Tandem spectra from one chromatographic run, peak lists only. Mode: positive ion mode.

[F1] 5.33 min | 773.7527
(169.133, 510), (183.148, 300), (201.125, 212), (209.133, 157), (211.142, 151)
(227.103, 164), (231.167, 999), (300.186, 186), (408.262, 159), (412.739, 192)

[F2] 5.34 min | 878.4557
(169.138, 999), (217.132, 441), (231.163, 477), (241.067, 604), (264.087, 325)
(268.078, 372), (295.137, 404), (328.080, 359), (393.155, 359), (403.152, 355)

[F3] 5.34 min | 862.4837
(155.083, 512), (169.133, 999), (183.151, 465), (197.125, 356), (231.169, 709)
(341.194, 341), (437.212, 434), (441.308, 279), (473.278, 275), (862.473, 756)

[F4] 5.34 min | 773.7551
(155.083, 335), (156.063, 269), (169.130, 410), (183.147, 454), (197.124, 380)
(199.106, 279), (201.123, 279), (231.170, 999), (258.111, 350), (420.217, 289)

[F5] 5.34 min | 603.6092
(182.082, 733), (183.148, 227), (211.144, 188), (219.084, 326), (339.199, 188)
(410.250, 201), (523.577, 199), (557.316, 205), (593.987, 248), (603.611, 999)

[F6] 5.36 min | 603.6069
(165.054, 260), (171.076, 157), (182.086, 487), (183.150, 238), (219.077, 339)
(247.075, 274), (295.168, 281), (339.200, 160), (458.728, 156), (603.609, 999)

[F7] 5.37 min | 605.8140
(165.059, 415), (171.074, 278), (172.108, 376), (182.078, 999), (219.081, 385)
(339.198, 475), (344.126, 239), (603.607, 600), (603.924, 236), (604.273, 737)

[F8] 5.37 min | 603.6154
(165.053, 415), (182.077, 904), (211.151, 332), (219.080, 633), (295.163, 626)
(339.199, 407), (344.116, 311), (458.731, 301), (597.597, 275), (603.607, 999)

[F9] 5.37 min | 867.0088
(169.131, 423), (183.147, 235), (197.133, 215), (211.138, 185), (217.131, 215)
(308.189, 156), (341.168, 283), (342.187, 219), (473.275, 999), (474.278, 481)

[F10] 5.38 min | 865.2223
(155.080, 194), (169.131, 379), (197.130, 197), (231.165, 226), (473.273, 999)
(474.271, 319), (861.972, 399), (862.491, 292), (863.463, 182), (863.510, 218)

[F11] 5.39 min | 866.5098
(169.133, 155), (183.151, 407), (195.078, 132), (217.130, 226), (308.193, 214)
(376.222, 130), (409.228, 138), (473.282, 999), (474.283, 308), (862.999, 138)

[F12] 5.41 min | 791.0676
(155.115, 236), (173.128, 188), (183.146, 506), (197.125, 210), (200.137, 999)
(226.118, 196), (369.113, 182), (427.096, 196), (467.262, 178), (715.406, 188)

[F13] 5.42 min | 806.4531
(169.131, 681), (197.133, 405), (211.140, 361), (228.107, 350), (231.167, 999)
(264.124, 521), (311.168, 361), (341.183, 659), (359.206, 390), (473.298, 411)

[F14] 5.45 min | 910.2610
(169.134, 483), (195.113, 444), (199.110, 565), (226.115, 704), (227.104, 569)
(326.171, 477), (340.159, 689), (409.248, 430), (475.236, 999), (653.368, 844)

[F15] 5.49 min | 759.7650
(155.076, 168), (169.130, 255), (181.099, 174), (227.101, 215), (231.170, 999)
(233.167, 754), (261.160, 847), (374.243, 335), (374.275, 207), (375.237, 234)

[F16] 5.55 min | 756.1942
(169.132, 354), (171.113, 999), (183.151, 406), (231.169, 657), (232.176, 225)
(233.131, 463), (233.168, 298), (261.121, 367), (292.119, 211), (480.210, 237)

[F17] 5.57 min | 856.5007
(155.084, 420), (169.131, 298), (183.151, 221), (217.132, 294), (226.117, 300)
(231.171, 999), (242.153, 524), (313.182, 234), (441.313, 400), (471.225, 217)

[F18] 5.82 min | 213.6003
(147.944, 197), (149.940, 999), (150.918, 182), (151.933, 343), (153.012, 179)
(156.986, 164), (160.990, 182), (163.952, 461), (165.036, 195), (165.958, 179)

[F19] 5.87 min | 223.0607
(159.965, 85), (160.004, 81), (189.018, 127), (191.001, 930), (191.998, 144)
(192.999, 95), (207.029, 204), (209.012, 999), (210.008, 131), (211.012, 84)

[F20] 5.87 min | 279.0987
(173.047, 83), (190.877, 70), (201.045, 999), (202.050, 110), (203.050, 61)
(219.060, 336), (220.068, 57), (233.070, 138), (233.105, 57), (279.099, 93)

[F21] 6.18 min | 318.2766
(155.092, 46), (192.841, 79), (198.854, 107), (203.141, 230), (208.853, 62)
(219.174, 999), (220.177, 107), (226.853, 101), (244.856, 75), (254.845, 102)

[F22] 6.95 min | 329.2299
(172.861, 668), (190.872, 999), (200.863, 215), (208.886, 605), (218.870, 308)
(222.896, 392), (225.902, 202), (226.895, 870), (236.882, 251), (246.854, 199)

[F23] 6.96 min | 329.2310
(172.859, 728), (189.872, 337), (190.875, 751), (200.869, 705), (204.881, 213)
(207.882, 264), (208.884, 999), (218.875, 355), (222.901, 504), (226.896, 418)

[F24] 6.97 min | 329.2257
(172.857, 330), (189.871, 157), (190.872, 999), (200.870, 167), (207.889, 167)
(208.883, 369), (218.870, 221), (222.905, 167), (240.911, 148), (329.229, 304)

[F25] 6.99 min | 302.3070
(158.063, 125), (171.018, 166), (172.860, 175), (206.906, 97), (220.862, 104)
(258.284, 116), (284.300, 149), (285.292, 109), (285.313, 127), (302.311, 999)

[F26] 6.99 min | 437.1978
(179.075, 165), (181.886, 146), (198.977, 160), (252.921, 195), (290.851, 149)
(317.070, 125), (329.888, 153), (336.795, 135), (417.404, 144), (437.196, 999)

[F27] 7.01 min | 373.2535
(190.871, 150), (201.861, 103), (218.866, 122), (226.897, 78), (235.064, 73)
(236.873, 196), (254.881, 72), (275.903, 73), (285.018, 102), (373.258, 999)

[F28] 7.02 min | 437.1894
(149.032, 641), (196.883, 826), (211.974, 641), (252.810, 678), (258.311, 678)
(260.915, 666), (298.797, 666), (306.166, 703), (339.421, 999), (344.330, 654)

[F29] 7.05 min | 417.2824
(160.002, 76), (176.019, 72), (177.085, 74), (195.986, 112), (261.853, 89)
(270.240, 610), (271.247, 95), (294.994, 77), (341.881, 82), (417.280, 999)

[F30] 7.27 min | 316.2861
(149.060, 999), (150.062, 113), (192.849, 190), (208.839, 99), (212.873, 91)
(226.845, 165), (230.883, 80), (240.868, 107), (244.857, 169), (255.235, 183)

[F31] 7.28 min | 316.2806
(149.059, 999), (150.062, 158), (180.842, 126), (190.841, 109), (192.841, 158)
(208.848, 159), (226.846, 187), (236.858, 98), (244.861, 117), (255.226, 239)

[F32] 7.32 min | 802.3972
(152.070, 341), (188.091, 142), (220.036, 136), (337.274, 999), (338.275, 169)
(350.137, 147), (538.290, 139), (556.299, 607), (557.313, 152), (586.314, 151)

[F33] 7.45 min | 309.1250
(151.020, 187), (153.034, 189), (155.013, 245), (179.050, 999), (187.001, 172)
(201.019, 161), (227.070, 230), (243.075, 179), (245.083, 163), (263.095, 183)

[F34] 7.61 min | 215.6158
(149.940, 999), (150.956, 102), (151.938, 352), (153.021, 148), (156.047, 112)
(163.959, 301), (165.024, 106), (177.074, 102), (183.097, 108), (191.130, 125)

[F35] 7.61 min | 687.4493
(152.996, 222), (165.032, 212), (335.158, 253), (353.180, 236), (371.204, 944)
(372.182, 248), (385.195, 222), (389.201, 999), (390.203, 400), (403.216, 486)

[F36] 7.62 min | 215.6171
(149.942, 999), (151.936, 677), (163.960, 285), (165.002, 99), (165.956, 142)
(172.954, 125), (173.116, 97), (181.967, 129), (199.080, 131), (206.033, 113)

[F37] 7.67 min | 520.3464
(184.076, 999), (266.941, 86), (268.891, 64), (281.048, 108), (299.066, 86)
(338.283, 70), (353.817, 89), (362.815, 73), (386.439, 69), (434.762, 85)

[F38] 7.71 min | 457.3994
(158.080, 498), (159.087, 130), (265.258, 58), (282.275, 49), (354.336, 82)
(380.317, 270), (381.321, 116), (398.323, 618), (399.334, 83), (457.400, 999)

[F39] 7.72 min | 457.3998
(158.079, 385), (175.146, 41), (217.151, 35), (265.252, 65), (354.323, 37)
(380.315, 292), (381.317, 84), (398.328, 576), (399.327, 170), (457.401, 999)

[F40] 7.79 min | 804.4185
(152.070, 526), (170.080, 158), (220.040, 181), (294.072, 189), (339.294, 999)
(339.334, 163), (340.286, 145), (540.314, 184), (558.318, 581), (559.330, 319)

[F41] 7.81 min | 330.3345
(172.865, 386), (190.872, 999), (200.871, 382), (201.861, 260), (202.871, 242)
(208.882, 305), (218.862, 187), (226.895, 244), (312.321, 393), (330.335, 859)

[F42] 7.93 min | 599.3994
(165.002, 68), (308.155, 97), (309.152, 705), (310.149, 170), (325.146, 62)
(326.166, 67), (327.161, 999), (328.167, 257), (341.176, 296), (342.176, 91)

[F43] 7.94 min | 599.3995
(150.989, 135), (152.999, 155), (155.014, 132), (307.153, 132), (308.143, 117)
(309.153, 858), (310.148, 346), (327.160, 999), (328.175, 295), (341.178, 370)

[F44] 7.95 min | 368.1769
(165.038, 205), (305.129, 181), (305.147, 255), (307.136, 999), (309.150, 636)
(325.146, 320), (327.159, 768), (327.221, 165), (339.158, 302), (341.180, 395)

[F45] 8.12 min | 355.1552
(156.993, 495), (239.895, 495), (249.864, 910), (258.025, 487), (279.103, 634)
(282.945, 503), (295.839, 577), (297.120, 999), (339.890, 487), (353.234, 658)

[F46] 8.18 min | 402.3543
(283.262, 999), (284.268, 187)

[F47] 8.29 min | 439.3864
(150.980, 135), (159.117, 178), (181.008, 258), (265.244, 367), (268.109, 155)
(336.319, 173), (380.316, 999), (381.321, 280), (437.188, 226), (439.384, 166)

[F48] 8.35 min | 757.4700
(146.985, 74), (184.073, 241), (233.990, 71), (274.021, 70), (349.181, 72)
(433.658, 73), (495.069, 71), (523.306, 71), (597.945, 86), (757.472, 999)

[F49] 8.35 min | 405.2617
(167.064, 34), (182.045, 37), (186.023, 43), (208.884, 32), (246.800, 37)
(283.247, 32), (290.805, 34), (293.133, 115), (340.879, 36), (405.258, 999)

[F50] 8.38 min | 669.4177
(165.116, 35), (243.115, 44), (318.821, 31), (323.872, 35), (331.187, 51)
(376.216, 33), (429.323, 32), (482.170, 42), (651.308, 32), (669.427, 999)

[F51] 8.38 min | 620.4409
(147.078, 276), (165.096, 244), (165.111, 175), (177.115, 479), (193.121, 227)
(209.113, 200), (233.190, 977), (259.209, 160), (277.218, 999), (278.236, 284)

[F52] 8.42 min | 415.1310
(148.967, 377), (150.982, 393), (166.979, 244), (176.956, 226), (203.961, 229)
(204.963, 305), (217.986, 395), (279.105, 249), (348.131, 999), (362.137, 323)

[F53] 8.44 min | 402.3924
(150.114, 395), (151.976, 268), (191.022, 404), (283.263, 331), (340.370, 307)
(342.174, 258), (358.360, 819), (382.146, 253), (396.176, 419), (402.388, 999)

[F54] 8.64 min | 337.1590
(151.020, 445), (155.015, 425), (165.035, 496), (179.049, 785), (207.081, 534)
(251.071, 677), (253.086, 577), (271.098, 999), (273.114, 507), (291.125, 439)

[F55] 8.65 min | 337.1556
(165.037, 575), (179.053, 669), (205.058, 487), (207.082, 524), (251.078, 607)
(253.086, 722), (269.084, 945), (271.104, 999), (273.114, 439), (291.131, 487)

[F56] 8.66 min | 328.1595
(173.052, 185), (180.885, 190), (186.222, 544), (197.900, 203), (205.085, 257)
(208.882, 208), (218.864, 317), (223.110, 267), (304.181, 302), (326.385, 999)

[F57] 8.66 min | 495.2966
(156.017, 159), (159.980, 174), (173.998, 225), (184.018, 264), (188.018, 395)
(198.032, 277), (255.103, 334), (273.116, 248), (291.126, 239), (493.311, 999)

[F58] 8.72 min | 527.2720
(228.889, 59), (229.029, 62), (245.004, 70), (275.159, 59), (302.163, 60)
(303.931, 59), (318.809, 59), (387.023, 59), (408.852, 80), (527.277, 999)

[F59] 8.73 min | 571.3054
(199.101, 481), (215.131, 592), (217.077, 419), (270.144, 432), (283.263, 999)
(294.855, 413), (311.000, 388), (338.044, 388), (372.134, 419), (377.124, 586)

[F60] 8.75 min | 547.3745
(157.065, 618), (255.064, 580), (277.136, 913), (291.962, 618), (307.909, 704)
(320.276, 999), (338.169, 694), (369.199, 638), (380.327, 675), (393.143, 609)

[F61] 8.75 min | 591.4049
(146.908, 56), (173.987, 57), (186.869, 59), (256.807, 70), (287.033, 60)
(318.837, 79), (325.342, 64), (396.276, 57), (508.258, 59), (591.406, 999)

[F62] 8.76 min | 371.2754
(162.839, 95), (177.115, 93), (201.861, 335), (216.875, 86), (218.881, 137)
(219.874, 95), (258.101, 80), (324.322, 999), (325.329, 435), (371.278, 434)

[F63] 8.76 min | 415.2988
(146.975, 757), (160.009, 863), (163.017, 726), (169.995, 954), (179.099, 999)
(208.011, 742), (218.910, 802), (246.088, 788), (297.281, 909), (372.157, 742)

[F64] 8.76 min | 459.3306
(148.941, 646), (165.026, 670), (171.044, 670), (208.882, 599), (212.918, 576)
(221.022, 999), (280.887, 599), (315.807, 670), (335.863, 670), (336.199, 576)

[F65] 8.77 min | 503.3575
(171.898, 76), (205.019, 75), (280.026, 80), (337.193, 90), (349.757, 72)
(353.352, 69), (361.784, 93), (424.179, 72), (501.670, 76), (503.351, 999)

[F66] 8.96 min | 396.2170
(163.021, 165), (333.163, 315), (335.166, 951), (336.171, 261), (337.185, 999)
(338.185, 193), (353.179, 466), (355.191, 939), (367.196, 250), (369.209, 529)

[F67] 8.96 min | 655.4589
(151.989, 89), (152.998, 83), (155.012, 88), (336.178, 185), (337.181, 935)
(338.187, 199), (339.182, 84), (355.193, 999), (356.201, 213), (369.208, 390)

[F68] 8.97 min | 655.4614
(146.989, 101), (336.177, 213), (337.181, 949), (338.184, 213), (353.200, 94)
(354.196, 96), (355.192, 999), (356.195, 190), (369.208, 413), (370.208, 117)

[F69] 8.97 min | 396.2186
(333.154, 264), (335.165, 941), (336.175, 204), (337.184, 999), (338.184, 216)
(353.178, 304), (354.189, 217), (355.192, 926), (367.195, 222), (369.209, 430)

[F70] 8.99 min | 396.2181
(333.150, 247), (335.168, 829), (336.172, 211), (337.184, 999), (338.181, 233)
(353.183, 347), (355.192, 912), (356.195, 202), (367.183, 208), (369.205, 260)

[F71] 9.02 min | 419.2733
(164.943, 40), (165.014, 137), (168.027, 59), (240.898, 41), (289.165, 44)
(293.138, 45), (333.184, 42), (335.170, 44), (335.278, 39), (419.275, 999)

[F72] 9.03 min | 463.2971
(186.083, 41), (189.869, 46), (194.008, 44), (256.022, 47), (300.158, 40)
(307.754, 48), (317.226, 45), (327.168, 45), (369.208, 55), (463.302, 999)

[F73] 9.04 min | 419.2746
(165.024, 43), (171.065, 57), (193.098, 44), (196.000, 45), (245.807, 49)
(270.954, 48), (293.147, 58), (331.142, 49), (356.219, 46), (419.278, 999)

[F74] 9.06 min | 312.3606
(147.132, 75), (161.090, 111), (162.997, 79), (163.144, 78), (169.064, 75)
(196.042, 68), (201.810, 75), (206.939, 71), (225.046, 91), (312.362, 999)

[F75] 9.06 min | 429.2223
(151.988, 139), (311.299, 999), (312.293, 233), (317.106, 146), (335.172, 146)
(337.194, 192), (369.211, 137), (370.163, 131), (371.192, 106), (380.733, 103)

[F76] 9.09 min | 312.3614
(157.002, 69), (161.092, 195), (184.046, 69), (200.059, 79), (204.940, 86)
(206.929, 91), (212.913, 81), (236.894, 72), (245.893, 109), (312.361, 999)

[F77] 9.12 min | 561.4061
(155.126, 924), (212.960, 787), (229.947, 737), (356.900, 749), (370.748, 812)
(376.792, 999), (377.727, 712), (395.794, 912), (425.210, 749), (494.159, 724)

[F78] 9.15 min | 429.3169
(235.897, 25), (261.128, 34), (311.292, 175), (312.297, 69), (312.804, 28)
(315.097, 48), (370.207, 25), (371.186, 41), (394.236, 27), (429.319, 999)

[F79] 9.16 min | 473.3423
(162.982, 58), (202.888, 62), (263.867, 54), (268.043, 60), (298.743, 60)
(348.047, 74), (372.237, 62), (410.353, 55), (410.836, 62), (473.347, 999)

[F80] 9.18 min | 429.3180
(157.965, 35), (161.977, 36), (168.025, 35), (177.900, 35), (195.040, 35)
(262.136, 38), (266.100, 47), (266.900, 37), (311.294, 204), (429.321, 999)

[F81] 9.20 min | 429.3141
(153.090, 37), (196.038, 36), (205.063, 42), (239.074, 43), (311.290, 259)
(311.330, 88), (312.314, 47), (364.163, 48), (374.053, 36), (429.319, 999)

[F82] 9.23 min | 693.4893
(175.093, 927), (190.870, 870), (213.037, 999), (214.917, 927), (307.109, 913)
(387.121, 856), (403.049, 870), (408.290, 885), (515.400, 899), (578.842, 999)

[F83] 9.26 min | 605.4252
(217.882, 49), (222.057, 55), (238.010, 40), (248.991, 75), (357.020, 48)
(367.091, 41), (420.746, 53), (480.023, 50), (500.187, 53), (605.424, 999)

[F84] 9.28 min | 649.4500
(161.008, 901), (166.024, 774), (236.980, 929), (247.843, 774), (275.055, 802)
(289.062, 774), (298.263, 746), (407.081, 943), (466.391, 999), (585.018, 704)

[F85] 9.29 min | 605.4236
(158.980, 23), (177.123, 59), (267.125, 18), (288.291, 18), (339.357, 18)
(366.214, 20), (378.751, 23), (385.225, 18), (496.155, 21), (605.430, 999)

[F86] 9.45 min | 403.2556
(147.993, 50), (157.013, 395), (158.012, 49), (171.026, 69), (185.081, 999)
(191.010, 50), (199.893, 49), (239.862, 62), (283.264, 124), (320.313, 53)

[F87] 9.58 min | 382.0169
(144.948, 500), (172.115, 162), (178.938, 999), (180.932, 408), (196.946, 386)
(201.083, 92), (205.008, 95), (210.959, 285), (229.043, 153), (382.018, 110)

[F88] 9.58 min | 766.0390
(172.116, 340), (382.017, 999), (383.019, 159), (384.015, 536), (385.013, 153)
(386.003, 113), (466.112, 966), (467.113, 151), (468.106, 479), (469.113, 151)

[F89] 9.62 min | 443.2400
(167.108, 197), (183.097, 550), (189.017, 300), (200.983, 170), (243.070, 165)
(301.139, 284), (308.921, 181), (331.112, 999), (441.281, 165), (443.246, 848)

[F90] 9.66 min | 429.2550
(171.017, 225), (189.011, 362), (301.138, 624), (309.284, 179), (311.296, 999)
(311.353, 241), (312.290, 184), (312.317, 225), (317.141, 360), (367.204, 186)

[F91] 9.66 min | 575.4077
(205.023, 49), (318.003, 45), (338.186, 48), (354.246, 47), (370.905, 47)
(383.394, 56), (401.997, 48), (471.085, 47), (573.438, 48), (575.412, 999)

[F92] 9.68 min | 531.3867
(165.089, 96), (229.159, 85), (239.912, 105), (245.999, 80), (259.010, 126)
(263.810, 83), (270.964, 83), (391.024, 80), (412.932, 105), (531.385, 999)

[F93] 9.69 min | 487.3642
(149.024, 32), (149.099, 45), (203.871, 37), (289.860, 33), (356.069, 33)
(362.403, 33), (362.900, 40), (439.217, 37), (465.955, 32), (487.359, 999)

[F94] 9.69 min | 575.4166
(171.021, 69), (171.072, 67), (219.041, 68), (239.814, 67), (299.189, 67)
(331.122, 97), (333.147, 110), (362.681, 69), (362.748, 67), (575.414, 999)

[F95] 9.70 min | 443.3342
(157.021, 66), (162.897, 45), (165.006, 45), (166.099, 66), (325.075, 48)
(329.107, 46), (333.149, 76), (335.166, 56), (413.271, 54), (443.334, 999)

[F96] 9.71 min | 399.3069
(160.910, 76), (170.031, 69), (187.024, 73), (235.849, 108), (271.033, 75)
(280.972, 83), (311.311, 89), (320.815, 68), (356.029, 70), (399.307, 999)

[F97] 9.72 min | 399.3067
(149.022, 73), (156.975, 69), (257.873, 70), (269.856, 68), (283.270, 68)
(305.212, 61), (309.159, 63), (311.300, 63), (357.140, 68), (399.310, 999)

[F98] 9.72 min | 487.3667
(183.121, 45), (210.896, 44), (257.132, 58), (279.841, 41), (315.879, 45)
(346.305, 45), (352.243, 57), (390.202, 47), (395.281, 41), (487.364, 999)

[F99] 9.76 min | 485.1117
(159.006, 837), (171.005, 999), (180.885, 756), (200.037, 743), (233.197, 931)
(257.839, 905), (290.135, 702), (310.127, 905), (315.209, 891), (373.111, 716)

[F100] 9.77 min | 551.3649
(159.983, 377), (169.998, 665), (173.998, 460), (184.016, 613), (188.012, 999)
(198.034, 450), (202.026, 535), (282.134, 417), (301.149, 643), (333.170, 394)

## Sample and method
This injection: extract: acetonitrile; run type: medium control; medium: 10% cheese curd agar; method: Bruker compact qTOF, 90% methanol
Study: 20200311 Pseudomonas psychrophila sp JB418 MS2
